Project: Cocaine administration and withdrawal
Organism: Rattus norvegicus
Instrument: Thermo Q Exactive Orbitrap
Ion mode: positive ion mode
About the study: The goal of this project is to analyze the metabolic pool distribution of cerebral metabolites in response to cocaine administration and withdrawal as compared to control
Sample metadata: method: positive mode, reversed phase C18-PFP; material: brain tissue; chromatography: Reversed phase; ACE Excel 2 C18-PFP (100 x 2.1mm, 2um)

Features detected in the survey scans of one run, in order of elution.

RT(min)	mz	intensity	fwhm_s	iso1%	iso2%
2.29	435.0	4.4e4	3	-	-
2.29	295.2	4.2e4	2	-	-
2.30	551.8	7.6e4	2	46	-
2.31	316.2	1.4e5	2	23	9
2.31	579.5	4.6e4	3	-	-
2.31	442.5	7.1e4	2	-	-
2.31	663.1	5.0e4	2	-	-
2.31	229.2	3.1e4	5	-	-
2.31	764.2	3.0e4	2	-	-
2.32	367.9	9.6e4	4	-	-
2.32	324.2	5.1e4	2	34	26
2.32	612.9	4.4e4	4	-	-
2.32	764.7	4.3e4	2	-	-
2.32	467.1	3.2e4	6	-	-
2.33	221.2	1.1e5	7	-	-
2.33	448.2	3.1e4	2	-	-
2.33	565.8	3.3e4	2	-	-
2.33	481.7	3.1e4	4	-	-
2.34	292.4	4.2e4	2	-	-
2.34	161.2	3.4e4	18	-	-
2.34	234.1	3.1e4	13	-	-
2.35	300.3	6.1e4	2	-	-
2.35	222.2	5.7e4	7	-	-
2.35	664.1	5.3e4	2	-	-
2.36	476.6	1.1e5	2	-	-
2.36	761.0	5.9e4	2	-	-
2.36	206.1	4.9e4	2	-	-
2.36	281.3	4.6e4	3	-	-
2.36	357.5	4.3e4	2	-	-
2.36	713.9	3.6e4	2	41	-
2.36	695.9	3.6e4	2	-	-
2.36	478.4	3.3e4	2	-	-
2.37	760.1	3.4e4	3	-	-
2.37	225.9	1.3e5	2	-	-
2.37	194.1	8.6e4	2	-	-
2.37	274.0	5.5e4	2	29	-
2.37	460.1	5.1e4	2	-	-
2.37	225.3	4.3e4	2	-	-
2.37	530.5	3.3e4	4	46	-
2.37	458.1	3.3e4	4	-	-
2.38	445.1	1.4e5	3	22	-
2.38	306.3	1.0e5	2	22	-
2.38	431.1	9.7e4	2	-	-
2.38	295.2	6.9e4	3	24	-
2.38	578.0	5.1e4	2	-	-
2.38	444.4	3.1e4	4	-	-
2.39	199.1	8.1e4	14	-	-
2.39	515.1	8.1e4	2	28	-
2.39	295.0	7.0e4	2	24	-
2.39	216.1	6.2e4	10	-	-
2.39	686.1	4.8e4	6	-	-
2.39	176.1	4.6e4	2	-	-
2.39	469.3	3.9e4	3	-	-
2.39	172.1	3.3e4	4	-	-
2.39	686.3	5.3e4	5	-	-
2.39	137.2	4.7e4	3	-	-
2.39	469.1	3.7e4	3	-	-
2.40	595.9	9.9e4	3	-	-
2.40	596.6	9.9e4	2	14	-
2.41	813.5	1.3e5	2	-	-
2.41	975.9	1.1e5	3	-	-
2.41	697.5	8.8e4	2	-	-
2.41	610.4	8.7e4	3	-	-
2.41	440.8	7.0e4	2	-	-
2.41	105.1	3.5e4	31	-	-
2.41	144.3	3.3e4	11	-	-
2.41	87.2	6.1e4	18	-	-
2.41	542.7	5.1e4	3	-	-
2.41	840.7	4.8e4	1	-	-
2.41	451.6	3.4e4	2	-	-
2.42	292.3	3.2e4	2	-	-
2.43	241.2	4.9e4	5	-	-
2.43	453.6	4.0e4	2	-	-
2.43	573.1	3.7e4	2	-	-
2.43	382.4	3.6e4	2	-	-
2.43	704.0	6.0e4	3	-	-
2.43	523.1	3.5e4	4	-	-
2.44	742.9	3.8e4	4	-	-
2.44	471.3	3.1e4	2	-	-
2.45	526.8	5.3e4	2	-	-
2.45	626.0	1.1e5	2	-	-
2.45	462.8	1.0e5	2	-	-
2.45	813.8	5.9e4	2	-	-
2.45	395.5	5.0e4	3	-	-
2.45	457.3	5.0e4	6	-	-
2.46	375.1	1.0e5	2	22	-
2.46	976.2	5.9e4	2	-	-
2.46	262.2	5.3e4	4	-	-
2.46	529.4	3.9e4	5	-	-
2.46	305.2	3.9e4	3	-	-
2.46	705.1	3.8e4	3	-	-
2.46	510.5	3.6e4	3	-	-
2.46	924.2	3.2e4	3	-	-
2.47	237.1	1.0e5	2	20	-
2.47	206.1	9.4e4	2	-	-
2.47	500.9	6.8e4	2	-	-
2.47	283.2	4.4e4	3	-	-
2.47	254.0	4.4e4	2	-	-
2.47	259.2	3.1e4	4	-	-
2.47	207.2	8.5e4	4	-	-
2.47	224.2	8.2e4	2	-	-
2.47	518.6	7.8e4	2	-	-
2.47	694.2	3.7e4	3	-	-
2.47	843.2	3.4e4	3	-	-
2.47	598.2	3.4e4	2	-	-
2.48	261.2	1.4e5	2	-	-
2.48	482.6	9.0e4	2	-	-
2.48	545.4	6.9e4	2	-	-
2.48	314.2	6.4e4	2	-	-
2.48	160.1	5.2e4	2	-	-
2.48	651.9	4.9e4	2	46	-
2.48	670.3	4.6e4	2	-	-
2.48	564.7	3.2e4	2	-	-
2.48	494.3	3.2e4	5	-	-
2.49	642.9	6.3e4	2	54	-
2.49	503.1	4.2e4	3	51	-
2.49	494.9	1.1e5	2	-	-
2.49	354.1	8.5e4	2	-	-
2.49	360.4	7.0e4	3	-	-
2.49	426.1	5.3e4	3	-	-
2.49	428.1	5.0e4	3	-	-
2.49	761.3	3.9e4	2	-	-
2.50	659.4	4.2e4	2	-	-
2.50	614.8	3.2e4	4	-	-
2.51	571.2	6.6e4	3	-	-
2.51	218.1	4.2e4	6	-	-
2.51	649.8	4.0e4	2	-	-
2.51	328.3	3.6e4	3	-	-
2.51	698.2	3.1e4	2	-	-
2.51	628.2	3.1e4	2	-	-
2.51	666.7	8.0e4	4	26	-
2.51	307.1	5.4e4	2	22	-
2.51	490.9	4.3e4	3	46	-
2.52	666.4	9.7e4	3	-	-
2.52	430.6	6.1e4	3	-	-
2.52	576.2	4.1e4	5	-	-
2.52	524.3	3.2e4	3	-	-
2.53	488.4	4.7e4	4	-	-
2.53	730.0	4.4e4	3	-	-
2.53	477.8	3.9e4	3	-	-
2.53	542.1	1.1e5	3	-	-
2.53	487.2	8.7e4	3	-	-
2.53	471.1	6.8e4	2	39	-
2.54	537.6	6.2e4	3	-	-
2.54	295.3	4.7e4	2	-	-
2.54	348.2	3.1e4	4	-	-
2.55	486.3	1.1e5	2	-	-
2.55	95.8	9.4e4	14	-	-
2.55	179.2	5.7e4	2	-	-
2.55	402.5	5.1e4	4	30	-
2.55	805.4	5.0e4	2	-	-
2.55	228.2	4.7e4	19	-	-
2.55	528.5	3.7e4	4	-	-
2.55	621.9	3.2e4	5	-	-
2.55	414.1	1.1e5	3	-	-
2.55	469.2	8.3e4	3	-	-
2.55	797.1	3.5e4	4	-	-
2.55	459.5	3.1e4	4	-	-
2.56	539.1	4.5e4	2	-	-
2.56	442.7	3.4e4	4	-	-
2.56	571.8	3.1e4	4	-	-
2.57	361.1	1.1e5	2	-	-
2.57	363.5	1.1e5	2	-	-
2.57	609.4	1.0e5	2	-	-
2.57	448.7	7.5e4	2	-	-
2.57	249.2	7.2e4	4	-	-
2.57	552.6	7.0e4	3	41	-
2.57	774.4	6.0e4	3	75	-
2.57	662.6	5.7e4	2	-	-
2.57	381.0	5.6e4	3	-	-
2.57	516.6	5.4e4	3	-	-
2.57	637.0	4.9e4	3	-	-
2.57	534.2	4.7e4	3	-	-
2.57	649.1	4.5e4	3	-	-
2.57	434.4	4.1e4	3	-	-
2.57	533.0	3.8e4	4	-	-
2.57	449.6	3.8e4	3	-	-
2.57	285.0	3.6e4	2	-	-
2.57	472.6	3.6e4	5	-	-
2.57	618.0	3.6e4	4	-	-
2.57	435.2	3.2e4	3	-	-
2.57	440.8	3.1e4	3	-	-
2.57	167.3	1.4e5	3	-	-
2.57	358.2	1.3e5	2	-	-
2.57	151.2	1.3e5	7	-	-
2.57	447.0	9.1e4	2	-	-
2.57	648.5	8.8e4	4	-	-
2.57	364.3	7.7e4	2	-	-
2.57	300.0	7.7e4	4	-	-
2.57	544.4	7.5e4	2	-	-
2.57	612.5	7.3e4	3	-	-
2.57	586.0	7.1e4	2	45	-
2.57	578.0	7.0e4	6	-	-
2.57	584.8	6.9e4	2	-	-
2.57	192.2	5.9e4	2	-	-
2.57	354.9	5.6e4	3	-	-
2.57	365.3	5.4e4	3	-	-
2.57	258.1	4.6e4	3	-	-
2.57	649.9	4.5e4	3	-	-
2.57	356.8	4.5e4	2	-	-
2.57	501.4	4.5e4	3	-	-
2.57	334.4	4.5e4	3	-	-
2.57	647.4	4.5e4	3	-	-
2.57	299.2	4.4e4	4	-	-
2.57	641.4	4.0e4	2	-	-
2.57	443.2	3.9e4	2	-	-
2.57	736.3	3.8e4	4	-	-
2.57	286.1	3.8e4	3	-	-
2.57	741.9	3.4e4	5	-	-
2.57	287.1	3.3e4	4	-	-
2.57	517.6	3.3e4	3	-	-
2.57	541.1	3.3e4	5	-	-
2.57	347.6	3.2e4	3	-	-
2.57	580.8	3.2e4	2	-	-
2.57	675.6	3.2e4	4	-	-
2.57	277.2	3.1e4	2	-	-
2.58	390.2	1.1e5	3	-	-
2.58	351.3	1.1e5	3	-	-
2.58	657.7	9.5e4	3	-	-
2.58	374.1	7.6e4	3	-	-
2.58	582.7	6.8e4	3	-	-
2.58	624.8	6.6e4	3	-	-
2.58	843.2	5.7e4	2	41	-
2.58	758.2	4.9e4	3	-	-
2.58	601.4	4.8e4	2	-	-
2.58	602.7	4.7e4	3	-	-
2.58	579.0	4.4e4	2	-	-
2.58	804.4	4.1e4	3	-	-
2.58	605.1	3.7e4	5	-	-
2.58	645.8	3.4e4	4	-	-
2.58	604.1	3.4e4	5	-	-
2.58	407.2	3.1e4	2	-	-
2.59	724.5	1.3e5	2	-	-
2.59	634.6	1.2e5	3	27	-
2.59	444.7	1.1e5	3	43	-
2.59	110.2	1.1e5	2	-	-
2.59	316.0	1.0e5	2	22	-
2.59	274.0	8.7e4	2	-	-
2.59	590.0	8.6e4	3	-	-
2.59	589.0	7.3e4	3	-	-
2.59	302.0	7.3e4	3	-	-
2.59	667.6	6.9e4	2	-	-
2.59	245.1	6.5e4	2	-	-
2.59	561.1	6.4e4	2	-	-
2.59	373.1	6.0e4	2	-	-
2.59	384.5	5.7e4	3	-	-
2.59	729.0	5.2e4	3	-	-
2.59	483.1	4.6e4	5	-	-
2.59	406.2	4.5e4	3	-	-
2.59	583.0	4.3e4	3	-	-
2.59	678.9	4.2e4	3	-	-
2.59	601.9	4.0e4	5	-	-
2.59	718.0	3.7e4	4	-	-
2.59	593.9	3.7e4	2	-	-
2.59	456.2	3.5e4	3	-	-
2.59	405.1	3.4e4	3	-	-
2.59	740.1	3.4e4	2	-	-
2.59	413.3	3.3e4	3	-	-
2.59	559.1	3.3e4	3	-	-
2.59	893.3	3.3e4	2	-	-
2.59	664.3	3.2e4	3	-	-
2.59	865.9	3.2e4	4	-	-
2.60	591.1	1.4e5	3	62	-
2.60	768.2	9.6e4	2	-	-
2.60	367.2	7.2e4	3	-	-
2.60	592.9	5.9e4	2	-	-
2.60	696.5	5.9e4	3	-	-
2.60	768.8	5.7e4	4	-	-
2.60	617.0	4.7e4	3	-	-
2.60	657.0	4.4e4	4	-	-
2.60	629.3	4.3e4	9	-	-
2.60	444.1	4.3e4	4	-	-
2.60	457.1	3.4e4	4	-	-
2.60	545.6	1.0e5	2	44	-
2.60	341.4	6.5e4	2	24	-
2.60	908.6	6.0e4	3	-	-
2.60	512.3	5.9e4	3	-	-
2.60	315.3	4.5e4	4	-	-
2.60	854.3	3.4e4	3	-	-
2.60	623.9	3.3e4	3	-	-
2.61	584.2	5.8e4	2	-	-
2.61	319.2	5.4e4	3	-	-
2.61	453.6	4.9e4	7	-	-
2.61	797.3	4.8e4	3	-	-
2.61	776.9	3.3e4	5	68	-
2.61	796.3	3.2e4	3	-	-
2.61	707.7	1.3e5	2	30	-
2.61	217.1	1.1e5	2	-	-
2.61	318.1	3.9e4	2	-	-
2.61	291.3	3.8e4	2	-	-
2.62	947.9	1.4e5	2	-	-
2.62	720.6	1.1e5	4	45	-
2.62	195.1	8.9e4	6	-	-
2.62	432.7	7.1e4	2	-	-
2.62	305.3	4.2e4	3	-	-
2.62	563.8	3.9e4	5	-	-
2.62	498.8	3.8e4	7	-	-
2.63	480.8	1.1e5	3	50	-
2.63	648.0	6.0e4	7	-	-
2.63	242.3	5.6e4	2	-	-
2.63	403.9	4.9e4	4	-	-
2.63	516.5	4.6e4	3	-	-
2.63	218.2	4.3e4	3	-	-
2.63	799.3	3.9e4	2	57	-
2.64	947.3	9.9e4	3	-	-
2.64	755.7	8.2e4	4	-	-
2.64	710.7	8.0e4	4	-	-
2.64	956.1	6.8e4	2	-	-
2.64	763.9	4.4e4	2	-	-
2.64	432.2	4.3e4	5	-	-
2.64	454.0	9.1e4	3	-	-
2.64	717.5	7.9e4	2	-	-
2.64	333.2	6.1e4	3	-	-
2.64	494.4	3.9e4	2	-	-
2.64	713.0	3.8e4	2	-	-
2.64	586.0	3.8e4	2	-	-
2.64	540.8	3.8e4	8	-	-
2.64	607.5	3.7e4	4	-	-
2.64	631.4	3.3e4	9	-	-
2.64	509.7	3.3e4	2	-	-
2.64	663.9	3.1e4	4	-	-
2.65	415.1	1.1e5	2	-	-
2.65	414.0	9.6e4	2	-	-
2.65	816.8	5.6e4	3	-	-
2.65	755.3	4.8e4	4	-	-
2.65	424.2	4.7e4	4	-	-
2.65	475.4	4.4e4	2	-	-
2.65	803.9	3.4e4	4	-	-
2.65	312.3	3.2e4	3	-	-
2.65	934.3	3.0e4	2	-	-
2.66	720.2	1.3e5	2	-	-
2.66	311.3	5.3e4	2	-	-
2.66	725.8	5.0e4	4	-	-
2.66	717.1	4.3e4	5	-	-
2.66	623.5	4.2e4	3	47	-
2.66	514.7	3.6e4	2	-	-
2.66	410.4	1.4e5	2	-	-
2.66	966.3	9.1e4	2	-	-
2.66	775.4	8.6e4	3	37	-
2.66	854.1	7.4e4	2	-	-
2.66	899.9	7.2e4	2	-	-
2.66	600.3	6.6e4	2	-	-
2.66	327.3	5.9e4	2	-	-
2.66	724.7	5.5e4	2	-	-
2.66	587.8	4.8e4	3	-	-
2.66	691.5	4.5e4	2	-	-
2.66	484.6	4.5e4	3	51	-
2.66	581.9	4.4e4	10	-	-
2.66	704.4	4.2e4	2	-	-
2.66	515.3	3.8e4	2	-	-
2.66	939.3	3.3e4	1	-	-
2.66	574.4	3.2e4	5	-	-
2.66	690.8	3.2e4	4	-	-
2.66	632.2	3.2e4	4	-	-
2.66	589.4	3.1e4	4	-	-
2.67	524.0	1.2e5	2	-	-
2.67	622.8	1.1e5	3	-	-
2.67	467.7	9.8e4	2	-	-
2.67	834.5	8.9e4	4	-	-
2.67	520.3	5.3e4	3	37	-
2.67	503.6	5.2e4	2	-	-
2.67	614.9	4.8e4	2	-	-
2.67	650.7	3.9e4	3	-	-
2.67	855.8	3.9e4	4	-	-
2.67	775.7	3.8e4	4	-	-
2.67	519.0	3.5e4	2	-	-
2.67	374.5	3.4e4	3	-	-
2.67	692.2	3.4e4	2	-	-
2.68	526.5	1.4e5	2	22	-
2.68	295.2	7.6e4	2	27	-
2.68	628.6	7.3e4	3	-	-
2.68	209.2	6.8e4	4	-	-
2.68	836.3	4.5e4	6	57	-
2.68	351.4	4.3e4	2	-	-
2.68	656.9	4.3e4	2	-	-
2.68	587.1	3.9e4	4	-	-
2.68	783.7	3.4e4	3	-	-
2.68	375.1	8.9e4	2	23	-
2.68	530.6	4.6e4	3	-	-
2.68	765.3	4.5e4	4	-	-
2.68	640.6	3.5e4	4	-	-
2.68	511.3	3.1e4	5	-	-
2.69	757.4	8.7e4	3	-	-
2.69	568.5	4.5e4	2	-	-
2.69	836.8	3.2e4	3	-	-
2.70	709.1	1.0e5	3	-	-
2.70	488.6	4.6e4	5	-	-
2.70	667.2	3.5e4	2	-	-
2.70	165.1	4.6e4	7	-	-
2.71	718.5	4.5e4	3	-	-
2.71	512.0	4.2e4	2	-	-
2.72	674.3	7.5e4	2	-	-
2.72	451.3	4.0e4	2	-	-
2.72	262.1	3.8e4	2	-	-
2.72	429.7	3.7e4	2	-	-
2.72	644.0	3.7e4	2	-	-
2.72	682.2	3.3e4	3	-	-
2.72	302.3	1.4e5	2	27	-
2.72	644.9	4.8e4	1	-	-
2.72	449.9	4.7e4	3	-	-
